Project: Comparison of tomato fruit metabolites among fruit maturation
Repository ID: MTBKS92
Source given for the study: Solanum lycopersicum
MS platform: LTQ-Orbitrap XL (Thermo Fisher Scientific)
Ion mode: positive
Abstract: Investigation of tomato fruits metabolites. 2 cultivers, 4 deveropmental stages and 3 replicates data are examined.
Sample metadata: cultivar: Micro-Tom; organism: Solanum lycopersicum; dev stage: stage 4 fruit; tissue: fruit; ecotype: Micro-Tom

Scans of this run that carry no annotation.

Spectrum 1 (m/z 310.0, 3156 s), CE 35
# Strong, 33-100%
281.7, 291.7
# Medium, 8-33%
290.8, 292.3
# Weak, 0-8%
243.9

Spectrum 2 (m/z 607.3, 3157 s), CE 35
# Strong, 33-100%
606.9

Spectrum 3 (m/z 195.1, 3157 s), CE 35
# Strong, 33-100%
194.6
# Medium, 8-33%
195.6

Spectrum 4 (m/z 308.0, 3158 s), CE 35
# Strong, 33-100%
279.7, 284.9, 290.8

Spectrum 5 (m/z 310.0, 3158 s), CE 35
# Strong, 33-100%
234.0, 251.9, 281.7, 288.9, 292.2, 292.9, 300.8, 301.8, 307.9

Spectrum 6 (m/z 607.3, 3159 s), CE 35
# Strong, 33-100%
606.8

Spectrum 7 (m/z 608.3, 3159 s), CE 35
# Strong, 33-100%
396.9, 577.1
# Medium, 8-33%
302.9, 417.5, 420.8, 447.9
# Weak, 0-8%
568.1, 590.1, 591.0

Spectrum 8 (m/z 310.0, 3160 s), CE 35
# Strong, 33-100%
122.9, 168.9, 281.8, 292.7
# Medium, 8-33%
273.8

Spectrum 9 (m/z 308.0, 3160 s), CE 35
# Strong, 33-100%
275.8, 287.7, 290.8, 293.3
# Medium, 8-33%
194.9

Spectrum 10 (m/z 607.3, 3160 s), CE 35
# Strong, 33-100%
606.9

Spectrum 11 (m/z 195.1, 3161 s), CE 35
# Strong, 33-100%
176.9

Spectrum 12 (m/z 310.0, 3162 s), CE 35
# Strong, 33-100%
178.9, 273.9, 281.9

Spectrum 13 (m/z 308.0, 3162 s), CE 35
# Strong, 33-100%
290.8
# Medium, 8-33%
187.8, 248.8, 279.8, 281.0
# Weak, 0-8%
284.0

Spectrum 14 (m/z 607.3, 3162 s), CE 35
# Strong, 33-100%
606.9

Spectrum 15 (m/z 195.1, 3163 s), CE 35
# Strong, 33-100%
176.8

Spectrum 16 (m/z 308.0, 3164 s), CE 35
# Strong, 33-100%
280.0, 291.1
# Medium, 8-33%
280.8

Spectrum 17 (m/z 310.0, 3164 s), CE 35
# Strong, 33-100%
291.9, 297.2
# Medium, 8-33%
238.9, 268.8, 273.3, 298.2, 300.7

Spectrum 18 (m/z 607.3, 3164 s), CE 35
# Strong, 33-100%
606.9

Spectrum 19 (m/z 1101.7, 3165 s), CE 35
# Strong, 33-100%
664.8, 665.9, 1044.0, 1084.1
# Medium, 8-33%
484.8, 485.9, 646.8, 648.0, 892.1, 893.0, 1043.4, 1102.1
# Weak, 0-8%
486.8, 607.9, 746.0, 860.1, 971.0, 1085.3

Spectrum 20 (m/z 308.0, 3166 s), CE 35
# Strong, 33-100%
247.9, 273.0, 290.0, 290.9
# Medium, 8-33%
249.8, 272.0, 279.7

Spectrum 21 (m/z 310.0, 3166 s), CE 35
# Strong, 33-100%
267.8, 281.8, 282.7, 291.7

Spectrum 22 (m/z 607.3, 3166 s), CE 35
# Strong, 33-100%
606.9

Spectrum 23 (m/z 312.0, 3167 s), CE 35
# Strong, 33-100%
251.8, 284.2, 294.8
# Medium, 8-33%
194.8, 281.3, 291.8

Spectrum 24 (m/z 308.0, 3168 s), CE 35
# Strong, 33-100%
181.8, 272.3, 273.7, 279.3, 289.8, 290.7
# Medium, 8-33%
281.0

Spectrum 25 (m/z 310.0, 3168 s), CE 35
# Strong, 33-100%
291.7, 300.2
# Medium, 8-33%
235.9, 300.9
# Weak, 0-8%
289.4

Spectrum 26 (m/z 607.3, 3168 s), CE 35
# Strong, 33-100%
606.9

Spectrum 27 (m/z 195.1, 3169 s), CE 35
# Strong, 33-100%
194.6

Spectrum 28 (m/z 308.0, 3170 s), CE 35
# Strong, 33-100%
280.7, 289.8, 299.0

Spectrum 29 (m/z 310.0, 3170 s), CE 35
# Strong, 33-100%
251.9, 267.7, 268.8, 281.9, 291.7

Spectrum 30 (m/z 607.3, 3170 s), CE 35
# Strong, 33-100%
606.9
